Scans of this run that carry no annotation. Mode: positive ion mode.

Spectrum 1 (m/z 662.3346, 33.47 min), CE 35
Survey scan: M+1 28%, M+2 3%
m/z 331.1663(12), 349.1917(14), 429.2073(14), 444.2349(23), 445.2323(10), 462.2279(35), 463.3552(14), 512.2019(26), 513.2488(15), 530.2916(100), 531.3447(46), 627.2967(9), 644.3793(91), 645.3288(74).

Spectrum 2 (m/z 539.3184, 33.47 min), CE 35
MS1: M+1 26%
m/z 215.0857(3), 369.2588(100), 521.4413(3), 530.1037(2), 530.9128(1).

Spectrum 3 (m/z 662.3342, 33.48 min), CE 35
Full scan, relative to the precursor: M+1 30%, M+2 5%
m/z 331.2338(12), 349.2034(16), 429.1958(15), 444.2556(20), 445.1920(12), 462.3145(44), 463.2601(15), 512.2335(28), 513.2744(19), 530.2282(100), 531.2399(60), 644.3209(91), 645.3493(85), 646.4413(9).

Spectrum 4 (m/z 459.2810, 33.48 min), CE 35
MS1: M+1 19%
m/z 146.9758(6), 148.0814(7), 185.0121(5), 213.1560(24), 246.1162(46), 247.1161(100), 260.0664(7), 267.2129(16), 312.2385(54), 313.1939(5), 328.1964(8), 440.3122(7), 441.2488(12), 449.4242(9).

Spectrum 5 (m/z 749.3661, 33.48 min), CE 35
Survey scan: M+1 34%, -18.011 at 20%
m/z 418.1357(10), 436.2326(19), 512.3197(12), 530.2931(30), 531.3352(10), 549.2725(100), 609.3068(10), 626.3522(18), 644.3904(27), 711.0218(9), 713.3553(12), 714.4232(17), 731.3688(99), 732.4612(34).

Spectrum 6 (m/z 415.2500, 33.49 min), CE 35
m/z 171.1112(4), 199.0642(16), 217.0623(29), 280.2137(4), 284.2827(2), 296.2381(2), 298.2272(100), 314.3309(10), 316.3017(3), 369.1487(4), 395.4416(3), 397.2318(24), 404.1143(2), 405.9102(2).

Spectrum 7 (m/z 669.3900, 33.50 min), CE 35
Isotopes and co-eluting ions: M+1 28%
m/z 244.0059(1), 261.1387(4), 325.2998(6), 358.2970(4), 424.4384(1), 439.4347(2), 440.2867(4), 457.2844(100), 537.3885(14), 650.7930(3), 651.4786(4), 652.4405(4), 656.7635(2), 660.0010(1).

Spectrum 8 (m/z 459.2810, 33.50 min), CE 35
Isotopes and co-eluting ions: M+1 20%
m/z 146.9088(3), 148.0456(5), 185.0330(4), 213.0912(26), 229.1299(3), 246.1545(42), 247.1967(100), 260.2516(4), 267.0952(15), 312.2642(67), 328.1856(6), 413.2524(4), 430.0453(2), 441.3431(10).

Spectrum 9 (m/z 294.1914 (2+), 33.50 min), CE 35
m/z 85.9415(2), 166.1017(2), 229.1337(2), 271.2972(3), 285.3463(6), 343.3137(1), 357.5049(1), 359.3455(3), 456.3204(7), 457.4173(2), 474.3201(100), 475.4468(6).

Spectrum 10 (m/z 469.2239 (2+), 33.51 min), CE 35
m/z 186.0942(2), 249.0825(9), 277.1530(33), 331.2210(94), 451.3992(6), 457.6841(2), 460.1373(10), 460.9723(4), 564.4048(5), 595.6874(2), 597.5735(2), 612.0413(3), 661.4947(100), 662.4749(9).

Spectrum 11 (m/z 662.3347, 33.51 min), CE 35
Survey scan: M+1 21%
m/z 331.1613(9), 349.1234(13), 429.1912(13), 444.2859(18), 445.2678(8), 462.2728(33), 463.3249(9), 512.3025(27), 513.2628(12), 530.2753(90), 531.2988(32), 644.3681(100), 645.3679(51), 646.3613(6).

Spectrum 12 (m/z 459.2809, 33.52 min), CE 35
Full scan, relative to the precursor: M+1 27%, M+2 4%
m/z 147.0288(2), 148.0218(7), 185.0210(3), 213.0159(31), 229.1398(2), 246.2624(28), 247.1853(100), 267.1024(20), 312.1372(69), 328.1838(4), 343.1884(2), 440.3679(7), 441.3383(12), 450.3435(2).

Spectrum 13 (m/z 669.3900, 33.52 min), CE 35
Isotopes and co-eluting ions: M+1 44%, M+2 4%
m/z 243.0682(2), 261.1838(3), 325.2613(5), 358.2188(4), 409.1365(1), 440.3131(5), 457.2790(100), 520.4391(2), 537.3043(14), 635.3481(1), 651.4603(4), 652.4406(3), 660.2099(2).

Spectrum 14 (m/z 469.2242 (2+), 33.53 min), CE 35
m/z 186.0515(3), 249.0831(10), 277.1343(30), 278.1873(1), 331.2416(100), 338.2094(2), 446.8275(1), 451.3462(7), 460.6039(8), 564.4756(2), 586.4244(1), 611.8701(3), 661.4515(99), 662.5242(5).

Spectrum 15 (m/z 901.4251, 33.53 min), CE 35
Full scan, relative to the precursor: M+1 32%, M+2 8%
m/z 385.2234(16), 517.4526(7), 695.3890(18), 696.4341(27), 713.3844(20), 714.3920(14), 777.4006(7), 794.5887(44), 795.4309(100), 796.4697(66), 812.3956(43), 813.4192(33), 883.4359(16), 884.4283(19).

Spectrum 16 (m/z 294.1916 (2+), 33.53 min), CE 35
m/z 86.0325(3), 166.1195(4), 229.0062(2), 244.1883(2), 271.1599(3), 275.8073(1), 282.0107(1), 285.1971(6), 286.1187(2), 358.2462(1), 359.3757(3), 456.4078(7), 474.3091(100), 475.3624(9).

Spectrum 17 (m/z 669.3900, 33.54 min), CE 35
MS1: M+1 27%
m/z 243.1991(2), 261.1361(3), 325.2504(5), 358.3226(2), 409.0480(2), 440.3796(4), 457.2654(100), 520.3781(1), 537.3958(13), 651.3773(5), 652.4131(4).

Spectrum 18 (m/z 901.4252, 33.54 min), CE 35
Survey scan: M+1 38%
m/z 385.2515(13), 695.3326(17), 696.3868(22), 697.4422(7), 713.3335(19), 714.4169(9), 777.3635(10), 794.5875(44), 795.4688(100), 796.4222(39), 812.3809(41), 813.4003(25), 883.4532(17), 884.4333(18).

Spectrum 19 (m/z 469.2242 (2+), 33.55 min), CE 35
m/z 185.9698(1), 249.0546(10), 277.0999(32), 331.2393(92), 338.2686(2), 451.3861(7), 456.6498(2), 460.1275(8), 532.9622(1), 564.4494(6), 597.5305(3), 611.9424(4), 661.4299(100), 662.4676(3).

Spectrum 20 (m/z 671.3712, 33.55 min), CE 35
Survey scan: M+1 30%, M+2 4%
m/z 295.2162(3), 313.1893(7), 412.2377(3), 430.2837(100), 431.3940(16), 458.3204(3), 459.2656(5), 536.5007(2), 537.2469(6), 554.2896(7), 636.3590(3), 653.4359(64), 654.4034(36), 655.3441(4).

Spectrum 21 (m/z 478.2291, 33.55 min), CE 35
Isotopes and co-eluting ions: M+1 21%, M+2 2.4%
m/z 242.1622(11), 243.1710(8), 260.1355(100), 261.2214(71), 368.8412(8), 389.3675(9), 390.2731(7), 393.8631(13), 411.4328(7), 443.2532(8), 460.4555(31), 461.2977(58), 469.8614(23), 470.8674(62).

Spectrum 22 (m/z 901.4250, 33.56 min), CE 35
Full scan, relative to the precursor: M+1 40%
m/z 385.3008(14), 517.1876(5), 665.2714(4), 678.3055(5), 695.3735(18), 696.4108(15), 713.4218(20), 776.4553(5), 777.3736(7), 794.4220(42), 795.3517(100), 812.3686(45), 883.4328(19), 884.3877(6).

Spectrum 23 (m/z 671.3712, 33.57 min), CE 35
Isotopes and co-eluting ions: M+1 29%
m/z 295.1899(4), 313.1877(9), 412.3132(3), 413.3369(3), 430.3105(100), 431.2620(28), 459.3495(3), 537.1906(8), 538.3134(3), 554.3409(6), 636.4005(3), 653.4389(62), 654.3839(41), 655.2984(7).

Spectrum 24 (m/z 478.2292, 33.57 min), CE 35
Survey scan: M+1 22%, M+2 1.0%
m/z 242.1841(12), 243.1808(10), 260.1625(100), 261.1851(65), 371.3541(5), 374.1877(7), 389.3570(9), 390.3778(13), 393.7818(7), 443.2223(7), 460.5376(27), 461.3101(56), 470.1758(19), 470.9345(19).

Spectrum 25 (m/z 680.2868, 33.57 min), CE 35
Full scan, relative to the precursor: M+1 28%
m/z 262.1634(8), 391.2919(15), 419.1765(18), 431.2993(7), 460.3437(8), 461.3090(11), 528.1968(9), 545.3035(8), 546.2068(23), 563.2446(100), 645.4149(18), 661.5531(10), 662.4194(41), 663.3904(17).

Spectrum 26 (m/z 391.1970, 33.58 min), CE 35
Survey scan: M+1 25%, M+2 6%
m/z 173.0020(100), 185.1917(3), 209.1297(2), 276.2752(4), 278.0938(2), 315.9659(3), 319.9338(4), 360.8396(2), 367.3633(3), 373.2593(3), 374.3170(6), 376.1415(3), 379.3615(5), 382.6983(16).

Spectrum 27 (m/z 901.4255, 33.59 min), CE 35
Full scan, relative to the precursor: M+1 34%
m/z 385.2867(15), 517.2307(6), 665.3621(5), 678.3303(7), 695.3802(18), 696.4346(18), 713.3170(24), 776.4400(5), 777.4313(10), 787.4473(7), 794.5881(63), 795.4025(100), 812.3843(54), 883.4596(19).

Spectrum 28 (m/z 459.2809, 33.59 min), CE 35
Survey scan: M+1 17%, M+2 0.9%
m/z 147.9249(6), 185.0697(2), 213.0314(19), 214.1257(3), 247.0800(100), 248.1718(14), 267.1254(12), 268.2226(2), 312.1207(60), 313.1982(13), 430.4472(3), 441.2850(6), 442.3509(4), 448.4896(2).

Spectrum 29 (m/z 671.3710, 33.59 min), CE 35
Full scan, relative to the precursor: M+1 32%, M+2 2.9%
m/z 295.2110(3), 313.2004(8), 412.2541(3), 430.2979(100), 431.2734(22), 458.3374(3), 459.2977(3), 537.2231(6), 538.2404(3), 554.2728(7), 636.4188(4), 653.4178(57), 654.3871(37), 655.3835(5).

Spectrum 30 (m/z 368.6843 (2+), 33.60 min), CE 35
m/z 131.9955(7), 303.2089(14), 304.1669(26), 336.8616(8), 345.3973(7), 346.0046(50), 350.6683(12), 359.7599(51), 433.1911(22), 490.3824(8), 587.3224(7), 605.3940(100), 606.4147(14), 623.3220(6).

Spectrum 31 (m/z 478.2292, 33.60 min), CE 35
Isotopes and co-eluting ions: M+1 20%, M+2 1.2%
m/z 242.1379(12), 243.2342(6), 245.0672(5), 260.1459(100), 261.1942(57), 331.2262(10), 332.1441(7), 371.1632(7), 374.2148(4), 389.2429(10), 393.7218(8), 443.2840(4), 460.2459(38), 461.2568(41).

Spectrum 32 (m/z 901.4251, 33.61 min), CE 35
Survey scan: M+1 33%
m/z 385.3289(15), 517.2114(6), 678.3519(4), 695.3624(16), 696.3290(16), 713.3447(19), 776.5141(5), 777.4545(9), 787.3621(4), 794.4262(40), 795.4075(100), 812.4131(44), 866.4219(5), 883.4628(16).

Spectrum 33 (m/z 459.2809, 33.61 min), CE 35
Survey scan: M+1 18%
m/z 148.0228(6), 185.1161(2), 213.0518(22), 214.1493(3), 247.0821(100), 248.1024(14), 267.1226(11), 268.1069(2), 312.1129(57), 313.1398(10), 413.1527(1), 441.1906(7), 442.2491(2), 448.4276(2).

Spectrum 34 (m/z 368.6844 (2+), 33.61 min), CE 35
m/z 132.0901(6), 287.2892(7), 303.2473(16), 304.1911(27), 345.7491(63), 346.3819(8), 350.5755(8), 359.6916(46), 415.1541(6), 433.2076(21), 490.3227(11), 605.3699(100), 606.4426(15), 623.4442(8).

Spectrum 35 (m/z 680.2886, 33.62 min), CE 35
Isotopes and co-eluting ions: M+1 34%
m/z 262.1581(9), 391.1552(15), 401.1891(8), 419.2932(17), 448.1189(10), 528.3084(9), 545.2479(8), 546.2077(22), 563.3165(100), 644.3858(8), 645.2986(26), 661.8597(16), 662.4701(38), 663.3864(21).

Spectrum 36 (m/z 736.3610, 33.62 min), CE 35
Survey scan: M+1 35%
m/z 507.4972(4), 508.3758(9), 509.4271(5), 588.3651(5), 589.3906(6), 605.3655(100), 606.3704(81), 623.3830(40), 624.4853(30), 701.4214(5), 702.4699(7), 718.4275(6), 719.4159(11), 720.4044(4).

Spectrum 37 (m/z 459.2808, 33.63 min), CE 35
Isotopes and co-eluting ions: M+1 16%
m/z 148.0299(6), 185.0779(2), 213.0481(22), 214.0517(4), 229.1742(1), 247.0915(100), 248.1282(8), 267.0747(11), 268.1953(2), 312.1188(58), 313.1807(9), 360.1622(2), 441.2506(7), 442.2560(2).

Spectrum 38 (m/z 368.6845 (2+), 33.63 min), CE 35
m/z 132.0629(5), 287.2907(7), 303.2852(12), 304.3145(21), 336.7272(4), 345.7672(43), 350.6184(8), 359.7883(47), 397.2333(4), 433.2684(20), 490.3182(8), 605.3707(100), 606.4617(10), 623.4358(5).

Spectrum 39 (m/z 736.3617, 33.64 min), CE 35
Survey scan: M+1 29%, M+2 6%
m/z 508.4041(9), 509.4075(5), 533.3017(4), 588.3181(5), 589.3739(6), 605.3846(100), 606.3870(90), 623.4092(44), 624.4734(38), 701.4018(4), 702.4753(6), 718.3998(6), 719.4507(11), 720.5034(5).

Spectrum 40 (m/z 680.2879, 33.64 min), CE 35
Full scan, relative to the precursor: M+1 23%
m/z 262.2247(10), 355.2894(7), 391.1782(13), 419.2549(27), 448.2564(7), 498.1236(9), 528.3127(8), 545.2275(9), 546.2054(24), 563.2664(100), 645.4703(22), 661.6072(9), 662.3549(49), 663.2808(28).

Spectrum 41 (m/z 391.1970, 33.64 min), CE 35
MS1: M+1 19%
m/z 172.9831(100), 245.2110(2), 267.1868(1), 284.2389(1), 331.7874(1), 341.0870(2), 341.8479(1), 342.9442(1), 357.9608(2), 368.1583(1), 372.6999(2), 382.1404(8).

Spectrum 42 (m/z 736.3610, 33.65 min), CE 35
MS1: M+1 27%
m/z 304.2840(3), 433.2611(3), 508.3248(7), 509.4364(4), 588.2888(5), 589.3424(5), 605.4129(100), 606.3770(66), 623.3669(38), 624.4968(30), 701.3947(5), 702.4006(5), 718.4172(7), 719.4706(9).

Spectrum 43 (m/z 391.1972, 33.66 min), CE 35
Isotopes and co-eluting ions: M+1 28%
m/z 173.0598(100), 185.1327(2), 244.1336(1), 262.0404(2), 277.2623(2), 284.8362(1), 316.0860(2), 368.0199(2), 373.0515(5), 374.2155(2), 377.3961(2), 378.7927(1), 380.3981(2), 382.0074(10).

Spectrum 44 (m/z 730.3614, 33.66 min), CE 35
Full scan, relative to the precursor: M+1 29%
m/z 385.2258(17), 496.2879(9), 524.3230(35), 542.1757(25), 605.2635(7), 622.7908(14), 623.4367(90), 641.4368(100), 684.0731(13), 684.6882(16), 691.7969(21), 694.4708(17), 712.2499(57), 720.6408(7).

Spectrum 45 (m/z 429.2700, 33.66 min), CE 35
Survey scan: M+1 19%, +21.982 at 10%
m/z 198.8760(63), 216.0208(39), 246.9407(32), 286.0315(35), 315.7691(100), 319.3306(82), 332.2732(99), 340.3648(32), 346.2048(67), 354.7604(40), 371.8244(54), 375.2144(47), 380.4422(87), 387.2690(37).

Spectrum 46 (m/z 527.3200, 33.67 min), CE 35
m/z 227.1444(5), 244.1976(100), 343.2006(11), 445.3314(11), 446.3465(5), 461.1293(10), 462.1158(7), 499.4026(5), 508.5940(71), 509.4116(14), 510.1812(5), 514.4352(3), 517.4946(24), 518.5866(6).

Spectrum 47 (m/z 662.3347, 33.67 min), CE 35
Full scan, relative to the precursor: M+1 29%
m/z 330.1769(8), 331.1987(12), 349.2372(26), 429.3782(10), 444.2223(19), 462.3423(100), 494.2431(6), 502.3276(6), 512.1796(36), 530.2565(84), 626.3253(8), 643.7888(13), 644.4056(77), 645.3157(12).

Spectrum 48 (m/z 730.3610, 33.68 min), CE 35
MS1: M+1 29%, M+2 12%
m/z 385.3431(14), 486.4462(6), 524.2861(30), 542.2851(22), 595.2011(6), 623.3630(94), 641.4180(100), 646.0923(5), 684.4634(18), 691.7538(14), 692.4587(7), 694.3069(13), 711.6432(8), 712.4250(40).

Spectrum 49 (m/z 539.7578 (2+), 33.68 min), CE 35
m/z 284.1833(2), 369.3383(57), 451.6559(2), 480.4777(6), 518.3176(6), 521.5379(11), 522.3651(4), 530.9254(100), 561.3488(6), 789.4130(6), 850.5280(5), 902.4749(25), 903.5536(3), 959.5604(5).

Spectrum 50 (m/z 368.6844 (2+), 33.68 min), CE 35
m/z 132.0202(7), 287.2284(8), 303.3802(18), 304.2433(22), 336.8333(7), 345.8673(57), 350.9345(12), 359.8488(66), 433.3022(23), 490.3078(8), 589.5245(6), 605.3790(100), 606.3926(26), 623.5161(6).

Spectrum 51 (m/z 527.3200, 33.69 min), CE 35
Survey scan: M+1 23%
m/z 227.1345(4), 244.1473(100), 343.2357(15), 388.4592(6), 445.3982(10), 446.2675(3), 451.9835(4), 461.3309(7), 462.3270(5), 508.5907(69), 509.4230(15), 513.7090(7), 517.2955(16), 517.9804(14).

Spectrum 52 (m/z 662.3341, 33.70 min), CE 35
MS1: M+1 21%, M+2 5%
m/z 330.1545(5), 331.1390(10), 349.2156(21), 429.2907(10), 444.3081(16), 445.3666(5), 462.2614(100), 494.2227(6), 512.2397(30), 530.3276(83), 626.2676(7), 627.2315(5), 644.3008(63), 645.3962(15).

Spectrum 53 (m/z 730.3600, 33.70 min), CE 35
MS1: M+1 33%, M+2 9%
m/z 385.2375(15), 486.3998(5), 496.2728(6), 524.2664(29), 542.2673(23), 613.4886(5), 623.3832(85), 641.4409(100), 649.0186(7), 684.7365(20), 685.8937(5), 691.7620(19), 694.4670(17), 712.2947(44).

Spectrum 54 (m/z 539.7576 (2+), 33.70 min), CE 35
m/z 284.1978(3), 369.2238(39), 451.7371(3), 480.2990(4), 518.2861(5), 521.6569(9), 522.4564(2), 530.8763(100), 561.3286(7), 789.3608(8), 850.4979(6), 902.4390(26), 903.4875(3), 959.5637(5).

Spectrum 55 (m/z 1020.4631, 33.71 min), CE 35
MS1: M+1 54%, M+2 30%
m/z 358.2834(10), 603.2397(19), 724.3394(13), 732.0228(14), 741.3436(68), 742.3619(27), 759.3785(97), 760.4182(80), 777.3728(100), 846.4082(54), 874.4027(12), 985.4498(14), 1002.5753(23), 1003.6826(15).

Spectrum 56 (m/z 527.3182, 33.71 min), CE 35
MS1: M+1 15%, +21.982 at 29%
m/z 227.1274(4), 244.1741(100), 343.2917(13), 388.4371(3), 399.7760(5), 445.2980(9), 446.3036(6), 461.1130(7), 462.1662(6), 508.6082(42), 509.4768(12), 515.1745(3), 517.2986(12), 518.0578(16).

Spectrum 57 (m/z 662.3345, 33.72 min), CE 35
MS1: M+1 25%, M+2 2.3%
m/z 330.3026(7), 331.1739(11), 349.2411(23), 429.2803(9), 444.2783(16), 462.3173(100), 484.2219(6), 494.2580(7), 502.3648(6), 512.3387(35), 530.3497(81), 626.2863(6), 644.3013(69), 645.3775(12).

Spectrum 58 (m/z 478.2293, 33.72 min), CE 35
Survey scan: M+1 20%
m/z 154.9952(3), 242.1897(14), 245.0327(2), 260.1080(100), 274.2597(1), 313.2486(1), 331.2381(3), 371.2138(2), 373.0965(2), 389.2305(3), 459.4004(2), 460.3650(26), 466.8315(2), 468.7184(2).

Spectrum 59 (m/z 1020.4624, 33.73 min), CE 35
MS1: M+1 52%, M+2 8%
m/z 358.0780(15), 603.3577(16), 645.0443(12), 724.3414(13), 741.3491(71), 742.2939(36), 759.3066(89), 760.4427(93), 777.3671(100), 846.3862(86), 874.4912(15), 985.1904(10), 1002.4036(27), 1003.5415(17).

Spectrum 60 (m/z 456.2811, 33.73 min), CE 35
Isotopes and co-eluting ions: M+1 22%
m/z 212.2091(1), 213.1137(3), 230.1730(100), 261.0077(3), 277.1407(1), 316.3454(1), 339.2798(2), 357.2719(2), 369.6568(3), 421.2731(2), 436.1263(3), 438.2411(4), 446.7648(8), 447.6940(3).

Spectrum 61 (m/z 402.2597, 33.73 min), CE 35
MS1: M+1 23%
m/z 156.1019(12), 253.2450(10), 255.0045(38), 283.2053(100), 288.2719(16), 289.2883(13), 349.3843(5), 356.1255(5), 366.3833(10), 375.4377(4), 380.4539(4), 384.2800(53), 385.7172(6), 392.9195(45).

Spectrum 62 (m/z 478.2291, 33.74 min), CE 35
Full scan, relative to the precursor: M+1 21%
m/z 155.0820(2), 231.2379(2), 242.1521(9), 245.0994(2), 260.1224(100), 331.3005(5), 365.7394(1), 373.2386(3), 389.2241(4), 442.2988(2), 459.2500(3), 460.2880(25), 466.6545(3), 468.4575(2).

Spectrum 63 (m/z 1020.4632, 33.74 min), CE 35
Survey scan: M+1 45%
m/z 358.2910(9), 603.2774(13), 645.2201(13), 663.3451(9), 741.3860(54), 742.3803(32), 759.3315(97), 760.4427(83), 777.4448(100), 846.3975(80), 857.4943(9), 874.5416(9), 1002.5133(27), 1003.5159(15).

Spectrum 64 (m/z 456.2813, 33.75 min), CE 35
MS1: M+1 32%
m/z 213.0066(5), 230.1579(100), 261.0735(3), 324.3934(1), 438.4250(2), 444.6760(1), 446.6641(4).

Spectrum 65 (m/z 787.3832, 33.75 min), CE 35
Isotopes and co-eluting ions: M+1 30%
m/z 385.2498(11), 508.3772(2), 523.4875(4), 551.2647(14), 581.3364(7), 599.3884(26), 652.3640(3), 662.3522(4), 670.4678(3), 680.4404(34), 698.3370(100), 751.2866(5), 768.5964(3), 769.4044(11).

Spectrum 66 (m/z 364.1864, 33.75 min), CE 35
m/z 115.9267(13), 185.2155(1), 221.0560(2), 227.0689(2), 249.0648(100), 304.2421(1), 310.3122(2), 318.3542(3), 341.6921(2), 346.1802(50), 347.2240(4), 348.4125(1), 355.3226(3), 355.9460(2).

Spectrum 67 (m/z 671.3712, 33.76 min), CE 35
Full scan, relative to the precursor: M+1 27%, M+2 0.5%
m/z 228.1313(1), 295.2491(4), 313.1927(7), 343.1537(2), 412.2701(5), 430.3440(100), 519.2845(4), 536.3106(2), 537.2162(7), 554.3354(6), 636.3310(4), 653.3774(66), 654.3322(13), 661.8785(2).

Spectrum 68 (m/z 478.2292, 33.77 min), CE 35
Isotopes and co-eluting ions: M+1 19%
m/z 155.0263(2), 242.1883(15), 260.1199(100), 331.2392(3), 365.8448(2), 371.2300(3), 373.2801(2), 389.2639(3), 442.3762(3), 460.1351(30), 460.9746(1), 464.5098(2), 468.5688(3), 469.6817(4).

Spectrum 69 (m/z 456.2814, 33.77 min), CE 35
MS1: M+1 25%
m/z 213.0551(6), 230.1180(100), 261.2209(1), 324.1812(1), 417.8909(1), 438.5031(1), 439.4091(2), 440.6770(1), 443.3567(1), 447.3376(4).

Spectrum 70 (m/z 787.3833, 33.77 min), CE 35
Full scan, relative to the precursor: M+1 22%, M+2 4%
m/z 385.2730(18), 403.1768(4), 508.3024(3), 523.3196(3), 551.2393(17), 581.2871(10), 599.3288(27), 662.2048(5), 670.3719(6), 680.3289(35), 698.4464(100), 751.4541(3), 768.6785(4), 769.4476(11).

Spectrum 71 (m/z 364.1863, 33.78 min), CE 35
m/z 116.0012(13), 221.0036(2), 245.0960(1), 249.0815(100), 280.8827(1), 289.1953(2), 346.1706(38), 347.1822(4), 352.9404(2), 355.2820(9).

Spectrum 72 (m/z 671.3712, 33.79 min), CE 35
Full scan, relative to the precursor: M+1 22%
m/z 228.1883(2), 246.1131(2), 295.2342(3), 313.1317(8), 412.1891(3), 413.3285(2), 430.2809(100), 519.3579(2), 536.5248(2), 537.3117(6), 554.3499(6), 636.4189(3), 653.4207(69), 654.4383(8).

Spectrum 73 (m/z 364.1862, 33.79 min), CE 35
m/z 115.9582(15), 183.1051(1), 220.9059(2), 249.0357(100), 293.2952(1), 298.7887(2), 305.6805(3), 318.1477(2), 321.3344(1), 342.3615(1), 346.2193(64), 347.2593(6), 355.1101(15), 356.2005(2).

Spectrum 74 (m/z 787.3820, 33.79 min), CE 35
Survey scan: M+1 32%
m/z 385.3320(12), 407.1877(3), 452.1754(3), 505.2377(3), 523.2300(4), 551.3191(17), 581.2780(8), 599.3101(29), 662.2986(5), 670.5041(4), 680.3293(39), 698.4227(100), 751.6320(3), 769.3503(14).

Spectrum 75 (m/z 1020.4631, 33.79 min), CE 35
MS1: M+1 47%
m/z 741.3047(36), 742.3318(56), 743.4252(26), 759.2897(50), 760.3336(100), 761.3783(64), 777.4043(78), 778.4247(73), 846.4467(41), 847.4468(64), 875.4547(13), 1002.6469(13), 1003.4556(29), 1004.5548(17).

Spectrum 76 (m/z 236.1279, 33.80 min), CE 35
m/z 190.0487(100), 218.1068(3).

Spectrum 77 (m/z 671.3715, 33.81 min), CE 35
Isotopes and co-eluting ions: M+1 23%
m/z 246.0815(2), 295.0710(3), 313.2386(8), 412.2550(4), 413.2982(2), 430.2893(100), 519.2936(3), 536.5090(3), 537.3302(6), 554.2859(5), 636.4442(3), 653.3669(69), 654.3537(13).

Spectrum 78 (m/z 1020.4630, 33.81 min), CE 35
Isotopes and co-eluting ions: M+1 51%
m/z 604.4373(9), 628.2502(7), 741.4006(28), 742.3954(53), 743.3220(18), 759.3075(35), 760.3282(100), 761.4381(61), 777.3441(46), 778.4180(68), 846.4016(27), 847.4552(58), 1003.5049(19), 1004.5906(16).

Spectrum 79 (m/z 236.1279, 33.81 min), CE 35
m/z 190.0803(100), 218.1379(3).

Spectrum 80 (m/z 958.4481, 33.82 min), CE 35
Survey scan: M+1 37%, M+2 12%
m/z 385.3734(18), 574.2886(22), 736.3925(6), 752.4392(15), 753.3637(16), 770.4457(28), 834.3514(16), 835.3282(25), 851.4283(58), 852.3796(65), 869.3499(100), 939.7192(8), 940.4924(29), 941.5748(10).

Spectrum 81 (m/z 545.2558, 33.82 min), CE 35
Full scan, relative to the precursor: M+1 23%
m/z 229.1360(81), 245.0588(58), 286.1132(46), 371.2789(24), 396.1414(18), 399.1478(47), 414.3132(20), 431.3633(23), 432.3693(18), 481.3350(23), 509.2386(97), 526.4436(35), 527.2870(100), 536.1254(37).

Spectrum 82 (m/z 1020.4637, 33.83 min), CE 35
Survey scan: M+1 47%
m/z 358.2398(11), 741.3783(27), 742.3025(63), 743.3987(25), 759.3250(49), 760.3459(100), 761.3595(59), 777.3592(56), 778.3716(71), 846.4191(39), 847.5127(61), 875.4863(10), 1003.4126(28), 1004.4939(15).

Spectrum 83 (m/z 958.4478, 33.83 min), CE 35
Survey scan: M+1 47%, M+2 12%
m/z 385.2922(17), 574.3095(24), 736.4128(10), 750.2405(8), 752.4179(16), 753.3260(23), 770.3252(28), 834.3785(21), 835.3361(24), 851.3740(57), 852.4033(91), 869.3441(100), 940.4536(43), 941.5385(8).

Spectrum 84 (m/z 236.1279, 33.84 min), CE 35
m/z 190.0739(100), 218.0957(3).

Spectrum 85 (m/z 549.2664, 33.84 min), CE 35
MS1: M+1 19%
m/z 313.2100(10), 331.1718(100), 400.8793(2), 442.4667(2), 460.3054(8), 475.9608(2), 500.7591(6), 506.9357(2), 520.8547(2), 530.4587(5), 531.3332(12), 537.8108(7), 539.2443(3), 540.1209(7).

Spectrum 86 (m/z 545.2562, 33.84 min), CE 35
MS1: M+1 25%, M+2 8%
m/z 229.1944(58), 245.0879(53), 286.1473(50), 371.2853(23), 396.2026(21), 399.2868(34), 413.2454(13), 414.3029(19), 427.3162(16), 431.3547(16), 509.2531(100), 526.4012(26), 527.2983(93), 535.9539(50).

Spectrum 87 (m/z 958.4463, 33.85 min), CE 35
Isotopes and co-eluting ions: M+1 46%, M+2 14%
m/z 385.3575(18), 574.3141(22), 735.5338(9), 752.3182(18), 753.3846(27), 770.3262(24), 834.4163(23), 835.3683(26), 851.3923(53), 852.3978(74), 869.3697(100), 939.8889(13), 940.5364(31), 941.3922(9).

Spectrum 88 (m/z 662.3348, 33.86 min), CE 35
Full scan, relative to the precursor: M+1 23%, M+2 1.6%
m/z 331.1454(11), 349.1902(13), 429.2603(14), 444.2713(18), 462.2712(38), 463.3168(7), 512.2426(28), 513.2581(7), 530.2737(100), 531.2859(26), 626.3483(5), 627.3087(6), 644.3632(97), 645.3577(46).

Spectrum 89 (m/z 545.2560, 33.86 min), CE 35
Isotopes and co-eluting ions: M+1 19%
m/z 229.1941(60), 245.1924(29), 286.1821(43), 371.2414(22), 396.2158(15), 399.2830(45), 422.2386(14), 427.2900(15), 431.2958(25), 509.2327(87), 526.3893(18), 527.3105(100), 535.8229(17), 536.5778(22).

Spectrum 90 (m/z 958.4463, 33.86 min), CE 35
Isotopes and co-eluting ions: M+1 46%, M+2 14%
m/z 385.2299(21), 574.2711(17), 736.4065(17), 753.3889(34), 770.3249(23), 771.3375(23), 835.4501(39), 851.5421(41), 852.5207(92), 853.4126(47), 869.3909(75), 870.3919(100), 940.4207(25), 941.4498(41).

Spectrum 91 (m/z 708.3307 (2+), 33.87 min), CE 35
m/z 313.1577(7), 552.3616(29), 600.3381(6), 600.9991(6), 609.4920(100), 633.9783(9), 690.3037(6), 691.1641(6), 698.7276(5), 777.4490(4), 891.5964(5), 1103.5566(57), 1104.6879(8), 1217.6375(7).

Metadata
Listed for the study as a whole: food metagenome, blank sample
Instrument: LTQ-FT (Thermo Fisher Scientific)
Sample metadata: food: Natto; organism: food metagenome
Study: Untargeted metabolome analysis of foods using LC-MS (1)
